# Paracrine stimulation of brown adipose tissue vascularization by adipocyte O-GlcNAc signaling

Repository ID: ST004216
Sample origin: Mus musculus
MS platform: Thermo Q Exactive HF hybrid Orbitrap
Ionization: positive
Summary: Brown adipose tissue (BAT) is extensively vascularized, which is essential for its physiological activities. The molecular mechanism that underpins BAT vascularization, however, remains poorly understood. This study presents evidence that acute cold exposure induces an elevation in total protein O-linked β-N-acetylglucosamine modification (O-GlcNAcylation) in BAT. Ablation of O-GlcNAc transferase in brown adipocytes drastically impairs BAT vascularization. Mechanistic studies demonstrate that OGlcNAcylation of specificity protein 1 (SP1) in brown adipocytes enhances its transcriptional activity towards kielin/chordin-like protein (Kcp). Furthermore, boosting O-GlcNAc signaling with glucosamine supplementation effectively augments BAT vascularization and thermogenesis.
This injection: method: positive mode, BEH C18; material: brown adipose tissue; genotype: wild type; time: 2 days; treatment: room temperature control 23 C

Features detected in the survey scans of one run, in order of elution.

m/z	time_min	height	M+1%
143.9592	0.05	9.7e5	-
128.9510	0.18	3.9e6	-
118.0864	0.20	2.6e6	-
143.9592	0.24	9.6e5	-
161.9698	0.30	6.0e5	-
118.0864	0.31	2.6e6	-
114.9717	0.32	2.0e6	-
158.9616	0.32	1.6e6	-
128.9509	0.38	4.2e6	-
128.9510	0.44	4.2e6	-
118.0865	0.44	2.5e6	-
98.9843	0.45	7.8e5	-
159.9694	0.47	2.3e6	-
113.9639	0.48	2.5e6	-
161.9698	0.50	6.2e5	3
110.0087	0.51	1.2e6	-
119.0191	0.52	1.6e6	-
143.9592	0.52	1.2e6	-
119.0191	0.54	4.1e6	13
126.1027	0.54	3.1e6	11
105.0034	0.54	2.0e6	14
132.9983	0.54	1.4e6	11
114.9878	0.54	1.1e6	14
146.0300	0.54	7.4e5	11
130.0859	0.54	3.9e5	-
161.0297	0.54	3.7e5	-
86.9928	0.55	3.4e6	13
101.0085	0.55	3.3e6	14
111.0096	0.55	3.2e6	6
151.0354	0.55	2.9e6	5
142.0351	0.55	2.7e6	4
129.0202	0.55	2.6e6	10
143.9592	0.55	1.9e6	-
95.0605	0.55	1.8e6	7
156.0144	0.55	1.0e6	13
90.5260	0.55	6.8e5	-
274.1397	0.55	5.6e5	-
133.0347	0.55	5.2e5	-
82.0139	0.55	3.9e5	-
143.0359	0.55	3.7e5	-
152.0362	0.55	3.7e5	-
82.5372	0.55	3.5e5	-
100.0245	0.55	3.2e5	-
126.1028	0.56	5.0e6	7
120.0789	0.56	8.0e5	-
109.0762	0.56	7.5e5	-
148.1162	0.57	4.1e6	6
122.9242	0.57	2.0e6	-
84.0809	0.57	1.8e6	-
191.1392	0.57	1.1e6	8
133.0973	0.57	1.1e6	-
129.1024	0.57	1.0e6	-
309.1655	0.57	9.3e5	-
116.0708	0.57	9.0e5	-
140.0684	0.57	5.3e5	-
191.0769	0.58	3.9e6	-
161.1286	0.58	4.7e5	-
175.1441	0.58	3.2e5	-
207.0508	0.59	4.2e6	7
189.1600	0.59	3.1e6	9
343.0252	0.59	2.0e6	12
246.1812	0.59	1.9e6	14
178.0588	0.59	1.9e6	8
84.9113	0.59	1.8e6	-
185.0689	0.59	1.4e6	-
195.1607	0.59	1.3e6	11
200.0409	0.59	1.1e6	-
327.0513	0.59	9.4e5	-
362.9262	0.59	6.3e5	-
562.9619	0.59	6.2e5	-
546.9886	0.59	4.4e5	-
277.1060	0.59	3.5e5	-
225.0228	0.59	3.1e5	-
268.1631	0.59	2.9e5	-
360.9973	0.59	2.9e5	-
174.9382	0.60	4.4e6	-
310.9127	0.60	3.4e6	4
158.9642	0.60	2.9e6	-
378.9001	0.60	2.8e6	6
223.0247	0.60	2.0e6	-
530.8498	0.60	1.9e6	-
446.8877	0.60	1.8e6	8
358.9992	0.60	1.7e6	-
216.0147	0.60	1.7e6	9
194.0329	0.60	1.3e6	-
162.1226	0.60	1.1e6	-
284.1370	0.60	1.0e6	-
514.8757	0.60	8.0e5	-
374.9732	0.60	7.0e5	-
294.9387	0.60	7.0e5	-
666.8240	0.60	5.4e5	-
510.9488	0.60	5.1e5	-
351.9892	0.60	4.7e5	-
582.8629	0.60	4.6e5	-
578.9360	0.60	4.6e5	-
299.9758	0.60	4.6e5	-
108.9488	0.60	4.3e5	-
176.9363	0.60	3.9e5	-
818.7728	0.60	3.9e5	-
284.0019	0.60	3.8e5	-
430.9138	0.60	3.5e5	-
902.7337	0.60	3.1e5	-
287.0701	0.60	3.1e5	-
594.9103	0.60	3.0e5	-
532.8472	0.60	3.0e5	-
442.9609	0.60	3.0e5	-
462.8617	0.61	5.0e6	7
235.0568	0.61	4.1e6	7
546.8238	0.61	3.1e6	7
251.0307	0.61	3.0e6	7
292.8452	0.61	3.0e6	-
358.8344	0.61	2.9e6	-
562.7970	0.61	2.8e6	-
510.7839	0.61	2.5e6	-
630.7842	0.61	2.2e6	-
614.8100	0.61	1.8e6	9
208.8841	0.61	1.6e6	-
578.7711	0.61	1.6e6	-
219.0829	0.61	1.5e6	-
682.7972	0.61	1.3e6	-
698.7715	0.61	1.3e6	-
442.7960	0.61	1.2e6	-
646.7584	0.61	1.2e6	-
714.7456	0.61	1.1e6	-
598.8369	0.61	1.1e6	-
512.7819	0.61	9.1e5	-
766.7584	0.61	9.0e5	-
387.0054	0.61	9.0e5	-
86.9087	0.61	8.4e5	-
231.9885	0.61	8.2e5	-
371.0314	0.61	7.8e5	-
360.8326	0.61	7.8e5	-
564.7947	0.61	7.4e5	-
782.7328	0.61	7.1e5	-
750.7844	0.61	6.9e5	-
303.0440	0.61	6.9e5	-
319.0179	0.61	6.2e5	-
834.7468	0.61	6.2e5	-
526.7580	0.61	6.2e5	-
367.9632	0.61	6.1e5	-
850.7200	0.61	5.7e5	-
662.7326	0.61	5.5e5	-
218.0426	0.61	5.3e5	-
580.7690	0.61	5.3e5	-
632.7820	0.61	5.2e5	-
278.8694	0.61	4.6e5	-
734.8115	0.61	4.2e5	-
124.0961	0.61	4.1e5	-
444.7941	0.61	3.9e5	-
918.7083	0.61	3.8e5	-
123.5943	0.61	3.6e6	-
197.1011	0.61	2.9e6	6
262.0687	0.61	1.3e6	-
402.9794	0.61	4.6e5	-
229.1547	0.61	4.3e5	-
538.9550	0.61	3.2e5	-
383.1158	0.63	4.6e6	-
133.0597	0.63	4.4e6	-
201.9339	0.63	4.2e6	-
200.0686	0.63	3.6e6	-
254.0190	0.63	2.8e6	-
110.0714	0.63	1.4e6	-
224.1129	0.63	1.3e6	-
189.1348	0.63	1.2e6	-
138.5997	0.63	1.2e6	-
176.1162	0.63	9.3e5	-
91.0582	0.63	7.8e5	-
133.5613	0.63	7.4e5	-
337.1716	0.63	5.4e5	-
144.0479	0.63	5.3e5	-
206.1025	0.63	4.1e5	-
263.1601	0.63	3.8e5	-
158.0926	0.63	3.4e5	-
398.0331	0.64	4.7e6	-
231.0646	0.64	4.6e6	-
523.0486	0.64	3.3e6	-
238.0451	0.64	2.9e6	-
201.0542	0.64	2.7e6	-
222.0293	0.64	2.3e6	-
273.0184	0.64	2.3e6	-
206.0554	0.64	2.1e6	-
345.0779	0.64	1.9e6	-
173.0429	0.64	1.7e6	-
414.0071	0.64	1.7e6	-
256.1027	0.64	1.4e6	-
137.0711	0.64	1.0e6	-
165.9739	0.64	7.2e5	-
288.9924	0.64	5.7e5	-
606.1094	0.64	5.6e5	-
525.0442	0.64	5.2e5	-
103.0391	0.64	4.9e5	-
389.1318	0.64	4.8e5	-
648.0625	0.64	4.6e5	-
238.0923	0.64	4.4e5	-
405.1066	0.64	3.3e5	-
127.0199	0.64	3.3e5	-
260.0529	0.64	3.3e5	-
392.0559	0.64	3.1e5	-
416.0035	0.64	3.0e5	-
291.1298	0.65	3.2e6	11
